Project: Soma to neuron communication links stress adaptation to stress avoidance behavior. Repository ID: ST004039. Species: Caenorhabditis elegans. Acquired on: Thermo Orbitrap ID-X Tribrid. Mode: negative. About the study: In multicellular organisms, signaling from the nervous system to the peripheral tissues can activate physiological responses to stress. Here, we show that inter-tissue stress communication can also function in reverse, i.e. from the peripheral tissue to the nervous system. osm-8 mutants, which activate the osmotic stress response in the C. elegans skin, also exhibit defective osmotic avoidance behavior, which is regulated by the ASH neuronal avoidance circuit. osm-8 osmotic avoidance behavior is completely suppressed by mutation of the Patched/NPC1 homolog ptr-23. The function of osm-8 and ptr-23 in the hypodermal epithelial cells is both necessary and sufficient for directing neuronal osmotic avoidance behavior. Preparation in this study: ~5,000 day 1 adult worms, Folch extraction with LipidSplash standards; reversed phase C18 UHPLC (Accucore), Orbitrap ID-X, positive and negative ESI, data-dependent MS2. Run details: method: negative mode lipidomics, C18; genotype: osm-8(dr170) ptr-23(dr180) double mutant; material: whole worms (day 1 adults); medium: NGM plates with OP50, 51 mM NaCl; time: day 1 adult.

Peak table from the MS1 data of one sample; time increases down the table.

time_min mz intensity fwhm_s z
1.10 534.2274 1.4e5 9 -
1.10 385.0629 1.4e5 9 -
1.10 391.2340 1.3e5 11 -
1.10 471.2233 1.2e5 15 -
1.10 339.0742 1.2e5 8 -
1.10 319.1397 1.2e5 35 -
1.10 351.2174 1.2e5 26 -
1.10 469.2285 1.1e5 20 -
1.10 441.3220 1.1e5 26 -
1.10 289.1656 1.0e5 20 -
1.10 507.2439 1.0e5 20 -
1.10 315.2175 9.7e4 21 -
1.10 498.2623 9.7e4 9 -
1.10 401.2905 8.9e4 29 -
1.10 341.1237 8.0e4 20 -
1.10 288.0303 7.7e4 8 -
1.10 459.2960 7.2e4 12 -
1.10 349.2229 7.2e4 11 -
1.10 507.2810 5.8e4 17 -
1.12 445.0659 2.8e5 17 -
1.12 371.1715 2.7e5 12 1
1.12 376.1875 2.6e5 11 -
1.12 325.2383 2.5e5 15 -
1.12 335.2227 2.3e5 14 -
1.12 416.0216 1.8e5 15 -
1.12 301.2020 1.7e5 20 -
1.12 445.2078 1.4e5 11 -
1.12 450.2622 1.3e5 12 -
1.12 329.1969 1.3e5 34 -
1.12 415.2696 1.2e5 8 -
1.12 452.1751 1.2e5 11 -
1.12 353.0909 1.2e5 11 -
1.12 399.2384 1.1e5 32 -
1.12 391.0191 1.1e5 11 -
1.12 305.1968 1.1e5 18 -
1.12 457.2805 1.0e5 15 -
1.12 491.2861 1.0e5 18 -
1.12 383.2436 1.0e5 30 -
1.12 341.2693 1.0e5 14 -
1.12 265.1808 9.7e4 18 -
1.12 371.1344 9.6e4 14 -
1.12 290.1398 9.4e4 8 -
1.12 383.2072 8.1e4 40 -
1.12 420.2501 8.0e4 8 -
1.12 533.2599 7.7e4 23 -
1.12 389.3091 7.6e4 21 -
1.12 369.0922 7.6e4 20 -
1.12 349.1864 7.6e4 20 -
1.12 531.3174 7.4e4 23 -
1.12 505.2290 7.0e4 18 -
1.12 353.1602 6.1e4 43 -
1.12 447.0834 5.8e4 12 -
1.15 263.1651 2.7e5 17 -
1.15 250.1528 1.7e5 8 -
1.15 299.0060 1.6e5 23 -
1.15 321.1705 1.5e5 12 -
1.15 325.1655 1.5e5 39 -
1.15 317.9766 1.3e5 15 -
1.15 281.1757 1.1e5 30 -
1.15 357.2279 1.1e5 35 -
1.15 323.2227 9.8e4 21 -
1.15 509.2603 9.4e4 23 -
1.15 456.2024 9.1e4 8 -
1.15 523.2756 8.1e4 21 -
1.15 339.2172 8.0e4 24 -
1.15 436.1822 8.0e4 18 -
1.15 290.1325 7.9e4 20 -
1.15 353.1967 7.8e4 32 -
1.15 469.3170 7.7e4 20 -
1.15 529.2653 7.1e4 14 -
1.15 587.3075 6.9e4 9 -
1.15 301.0929 6.6e4 21 -
1.15 563.2708 6.6e4 14 -
1.15 487.2910 6.4e4 34 -
1.15 515.3218 5.7e4 15 -
1.15 373.2591 5.4e4 14 -
1.15 321.1916 4.7e4 27 -
1.17 391.1971 2.8e5 17 1
1.17 375.1658 2.6e5 24 1
1.17 473.2468 2.4e5 9 -
1.17 407.1919 2.4e5 17 -
1.17 291.0909 2.4e5 11 -
1.17 283.1914 2.1e5 30 -
1.17 383.2800 1.6e5 17 -
1.17 333.1921 1.5e5 17 -
1.17 429.1916 1.5e5 11 -
1.17 311.1499 1.4e5 39 -
1.17 463.2547 1.4e5 17 -
1.17 472.2468 1.3e5 6 -
1.17 521.2601 1.3e5 14 -
1.17 318.1478 1.3e5 11 -
1.17 399.2748 1.2e5 27 -
1.17 363.1658 1.2e5 27 -
1.17 371.2436 1.1e5 21 -
1.17 479.2496 1.1e5 15 -
1.17 547.3123 1.1e5 11 -
1.17 332.1432 1.1e5 17 -
1.17 429.2491 1.1e5 17 -
1.17 447.2598 1.0e5 20 -
1.17 551.2709 1.0e5 20 -
1.17 395.2435 1.0e5 21 -
1.17 355.2123 1.0e5 18 -
1.17 335.1711 1.0e5 29 -
1.17 419.2646 9.8e4 17 -
1.17 339.1810 9.5e4 37 -
1.17 531.2811 9.4e4 21 -
1.17 443.2651 8.7e4 18 -
1.17 471.2597 8.4e4 21 -
1.17 454.1925 8.3e4 12 -
1.17 485.2756 7.9e4 17 -
1.17 565.2864 7.9e4 14 -
1.17 397.2592 7.8e4 34 -
1.17 305.1241 7.7e4 11 -
1.17 466.1923 7.5e4 11 -
1.17 429.1763 7.2e4 18 -
1.17 529.3020 5.7e4 14 -
1.17 416.2366 5.5e4 14 -
1.17 393.2278 4.9e4 18 -
1.20 389.1814 3.6e5 14 1
1.20 293.0866 3.2e5 9 -
1.20 285.2070 2.7e5 21 1
1.20 333.2070 2.5e5 14 -
1.20 535.2332 2.4e5 12 1
1.20 427.2336 2.2e5 12 -
1.20 449.2025 2.0e5 12 -
1.20 510.2837 1.9e5 8 -
1.20 477.2702 1.8e5 12 -
1.20 343.2122 1.7e5 17 -
1.20 327.2175 1.6e5 20 -
1.20 297.2071 1.6e5 11 -
1.20 395.1919 1.6e5 17 -
1.20 309.2070 1.6e5 27 -
1.20 419.1920 1.6e5 20 -
1.20 449.2390 1.6e5 15 -
1.20 289.2019 1.5e5 11 -
1.20 461.2754 1.5e5 11 -
1.20 295.1913 1.5e5 20 -
1.20 319.1761 1.5e5 20 -
1.20 393.2128 1.5e5 8 -
1.20 501.2703 1.4e5 17 -
1.20 389.2177 1.4e5 17 -
1.20 413.2179 1.4e5 14 -
1.20 463.2183 1.3e5 17 -
1.20 476.1921 1.3e5 11 -
1.20 277.1807 1.3e5 14 -
1.20 451.0223 1.3e5 15 -
1.20 421.2077 1.3e5 24 -
1.20 503.2859 1.2e5 14 -
1.20 481.2286 1.2e5 18 -
1.20 507.0302 1.1e5 17 -
1.20 311.2590 1.1e5 12 -
1.20 493.2653 1.1e5 18 -
1.20 359.2435 1.1e5 9 -
1.20 421.0758 1.1e5 27 -
1.20 563.3073 1.1e5 15 -
1.20 574.2763 1.1e5 11 -
1.20 371.2801 1.1e5 14 -
1.20 477.1973 1.0e5 12 -
1.20 289.0927 1.0e5 12 -
1.20 490.2567 1.0e5 11 -
1.20 519.2445 1.0e5 18 -
1.20 385.1783 1.0e5 12 -
1.20 397.1866 9.7e4 20 -
1.20 349.2017 9.6e4 29 -
1.20 331.1913 9.6e4 20 -
1.20 403.2697 9.5e4 17 -
1.20 271.0823 9.4e4 34 -
1.20 385.1173 9.0e4 14 -
1.20 319.2124 9.0e4 14 -
1.20 343.2487 9.0e4 17 -
1.20 551.3072 8.7e4 14 -
1.20 375.2391 8.2e4 12 -
1.20 510.2186 8.1e4 20 -
1.20 471.2961 7.5e4 12 -
1.20 435.2600 7.5e4 20 -
1.20 387.2749 7.3e4 32 -
1.20 274.1013 6.8e4 23 -
1.20 369.0681 6.1e4 17 -
1.20 360.1742 5.9e4 8 -
1.20 258.1426 5.7e4 14 -
1.22 431.1837 4.1e5 12 1
1.22 317.1605 3.9e5 984 1
1.22 311.2227 3.3e5 18 -
1.22 299.1135 2.5e5 27 -
1.22 275.1499 2.4e5 43 -
1.22 448.2467 2.4e5 6 -
1.22 423.1518 2.3e5 12 -
1.22 492.2726 2.1e5 9 -
1.22 309.1015 2.0e5 11 -
1.22 287.1499 2.0e5 32 -
1.22 459.2233 1.9e5 15 -
1.22 421.2262 1.9e5 15 -
1.22 489.2701 1.7e5 15 -
1.22 329.2332 1.6e5 24 -
1.22 361.1501 1.5e5 18 -
1.22 489.2341 1.4e5 9 -
1.22 333.2282 1.4e5 14 -
1.22 253.1807 1.4e5 32 -
1.22 325.2018 1.4e5 24 -
1.22 505.2651 1.4e5 18 -
1.22 431.0684 1.3e5 14 -
1.22 325.1478 1.3e5 15 -
1.22 439.1101 1.3e5 8 -
1.22 312.2261 1.2e5 6 -
1.22 377.2179 1.1e5 15 -
1.22 453.2341 1.1e5 18 -
1.22 299.2226 1.1e5 15 -
1.22 353.2693 1.0e5 21 -
1.22 339.2538 9.9e4 11 -
1.22 443.1921 9.8e4 9 -
1.22 493.2286 9.8e4 37 -
1.22 539.2710 9.0e4 18 -
1.22 431.2648 8.8e4 21 -
1.22 311.1685 8.7e4 24 -
1.22 337.2382 8.6e4 15 -
1.22 545.2965 8.5e4 17 -
1.22 427.1971 8.3e4 35 -
1.22 479.2128 8.2e4 9 -
1.22 387.2386 8.0e4 38 -
1.22 330.1640 7.9e4 17 -
1.22 355.1395 7.4e4 51 -
1.22 483.3321 7.1e4 20 -
1.22 434.2108 7.0e4 17 -
1.22 455.3009 6.8e4 9 -
1.22 381.2280 6.7e4 6 -
1.22 417.2856 6.5e4 9 -
1.22 457.2072 6.0e4 27 -
1.22 545.3327 5.5e4 15 -
1.22 537.2551 5.3e4 26 -
1.25 451.2182 1.0e5 17 -
1.25 510.9890 8.9e4 18 -
1.25 310.1186 8.6e4 8 -
1.25 439.3061 6.9e4 14 -
1.25 589.2864 6.2e4 11 -
1.27 313.0971 1.4e5 11 -
1.27 531.2352 1.4e5 12 1
1.32 531.1573 7.6e4 14 -
1.32 355.1680 5.0e4 8 -
1.35 413.1965 2.7e5 15 1
1.35 294.1238 2.5e5 14 1
1.35 448.0949 1.9e5 23 1
1.35 279.1090 1.1e5 9 -
1.35 447.0631 8.6e4 29 -
1.35 346.2595 5.2e4 17 -
1.38 498.2624 1.3e5 9 1
1.38 499.0921 9.2e4 14 -
1.43 300.0255 5.9e4 9 -
1.45 474.2622 1.6e5 9 -
1.45 267.1964 1.1e5 35 -
1.48 359.0472 3.7e5 11 -
1.48 360.0461 6.8e4 8 -
1.48 361.0441 4.9e4 9 -
1.48 1109.7205 4.9e4 12 1
1.50 313.0783 3.5e5 14 -
1.50 297.0470 1.2e5 14 -
1.50 574.3148 1.2e5 12 -
1.50 547.0767 9.1e4 15 -
1.50 314.0773 7.3e4 12 -
1.50 315.0753 5.3e4 8 -
1.53 494.2883 6.0e4 12 -
1.55 450.2623 2.5e5 9 1
1.55 467.2432 1.6e5 15 1
1.55 334.9194 7.5e4 12 -
1.55 428.2075 6.5e4 8 -
1.55 447.0831 5.2e4 9 -
1.58 318.2154 6.4e4 12 -
1.58 394.9404 6.3e4 11 -
1.58 296.1138 5.5e4 6 -
1.58 336.9168 4.6e4 9 -
1.61 442.1387 3.0e5 12 1
1.61 379.1431 2.9e5 14 1
1.61 415.1197 1.7e5 12 -
1.61 439.1643 1.5e5 14 -
1.61 525.2010 1.4e5 14 1
1.61 362.1318 1.2e5 12 -
1.61 493.1359 1.0e5 14 -
1.61 553.1959 7.7e4 12 -
1.61 417.1166 7.6e4 11 -
1.61 539.2166 6.8e4 11 -
1.61 291.1964 6.3e4 31 -
1.63 335.0107 5.8e4 12 -
1.66 385.0628 6.2e4 11 -
1.68 754.3929 1.3e5 24 -
1.68 350.2333 8.1e4 11 -
1.68 463.1654 6.4e4 15 -
1.68 654.3412 6.3e4 14 -
1.71 311.1686 8.1e4 11 -
1.71 602.3081 6.8e4 9 -
1.73 445.0660 1.7e5 20 1
1.73 453.1564 9.0e4 11 -
1.73 391.2849 5.7e4 14 -
1.76 476.2780 8.8e4 8 -
1.76 313.1809 8.0e4 9 -
1.78 301.2172 9.6e4 17 -
1.78 586.3150 5.4e4 8 -
1.81 314.2336 3.6e5 11 1
1.81 315.2539 1.2e5 23 -
1.81 283.0797 6.9e4 20 -
1.81 755.3962 6.5e4 20 -
1.81 385.2018 4.7e4 6 -
1.83 580.2655 9.3e4 8 -
1.86 538.3147 2.3e5 11 1
1.86 302.2335 1.6e5 11 -
1.86 682.3332 1.3e5 15 1
1.86 698.3668 1.3e5 23 1
1.86 475.1144 1.2e5 8 -
1.86 337.1507 7.0e4 11 -
1.86 603.3033 5.8e4 26 -
1.86 526.2933 5.6e4 9 -
1.88 296.2231 6.7e4 9 -
1.88 517.2287 5.4e4 40 -
1.88 369.1224 4.8e4 6 -
1.88 536.2990 4.5e4 32 -
1.88 455.2646 4.5e4 76 -
1.91 317.2121 2.6e5 52 1
1.91 324.1163 1.4e5 12 -
1.93 421.2262 3.2e5 8 -
1.93 505.3378 5.3e4 14 -
1.96 464.2781 1.2e5 8 -
1.96 276.1604 8.4e4 9 -
1.96 302.9848 4.9e4 20 -
1.96 383.2224 4.7e4 6 -
1.96 730.3930 4.5e4 14 -
1.99 474.2623 2.8e5 14 1
1.99 526.3147 2.1e5 9 1
1.99 436.2467 8.9e4 9 -
1.99 462.2625 7.0e4 11 -
1.99 982.5275 5.5e4 65 -
1.99 353.0203 5.3e4 9 -
1.99 503.2130 4.5e4 87 -
2.01 501.0992 2.0e5 14 1
2.01 526.2575 9.8e4 11 -
2.01 564.3304 8.4e4 9 -
2.01 303.1534 5.5e4 9 -
2.04 293.2121 3.6e5 18 1
2.04 288.9945 4.7e4 41 -
2.04 281.1030 4.7e4 41 -
2.06 357.2643 5.6e4 78 -
2.06 405.2490 5.6e4 29 -
2.06 365.1093 4.8e4 17 -
2.09 325.1842 1.3e5 14 -
2.09 376.2489 1.2e5 11 1
2.11 321.2433 1.1e5 26 -
2.11 644.4028 5.3e4 24 -
2.14 293.1794 2.3e5 8 -
2.14 424.2468 1.4e5 8 -
2.14 346.1445 1.0e5 18 -
2.14 680.3566 6.0e4 11 -
2.14 726.3982 4.8e4 32 -
2.14 441.2126 4.6e4 110 -
2.16 351.1661 2.5e5 14 -
2.16 450.2622 2.4e5 8 1
2.16 268.2281 1.1e5 14 -
2.16 756.4084 6.2e4 27 -
2.16 369.2101 5.9e4 14 -
2.16 980.5125 5.0e4 70 -
2.16 535.3122 4.5e4 47 -
2.19 473.2830 3.7e5 37 1
2.19 352.2490 1.3e5 26 -
2.19 317.1545 9.9e4 14 -
2.19 534.2833 5.0e4 9 -
2.21 552.3304 3.7e5 11 1
2.21 373.0448 2.8e5 12 1
2.21 684.3487 5.8e4 20 -
2.21 549.2552 5.4e4 53 -
2.21 473.2026 5.2e4 84 -
2.21 435.1869 4.6e4 85 -
2.24 372.2752 2.0e5 11 1
2.24 312.2543 1.2e5 11 -
2.24 353.1521 7.4e4 11 -
2.24 310.2386 7.0e4 9 -
2.24 311.1135 5.3e4 32 -
2.24 516.1575 4.6e4 11 -
2.27 750.3982 8.3e4 18 -
2.27 489.1386 5.0e4 9 -
2.29 378.2646 3.0e5 12 1
2.29 632.3563 6.0e4 6 -
2.29 579.3023 4.6e4 70 -
2.32 308.1214 3.5e5 14 1
2.32 438.2623 3.4e5 8 1
2.32 309.2434 7.0e4 24 -
2.32 441.2853 4.8e4 82 -
2.32 547.2392 4.6e4 20 -
2.34 285.2434 7.8e4 35 -
2.34 442.1387 7.6e4 11 -
2.34 501.2614 7.2e4 12 -
2.34 700.3826 6.9e4 27 -
2.34 491.2130 6.1e4 93 -
2.34 292.0900 5.9e4 11 -
2.34 531.2445 5.6e4 123 -
2.37 319.2278 1.9e5 18 1
2.37 257.2121 1.1e5 17 -
2.37 379.1433 1.1e5 12 -
2.37 764.4137 9.7e4 20 1
2.37 575.1078 9.4e4 11 -
2.37 525.2009 7.7e4 14 -
2.37 433.3169 6.5e4 15 -
2.37 694.3934 4.6e4 29 -
2.39 250.1447 1.3e5 11 -
2.39 547.2759 7.3e4 128 -
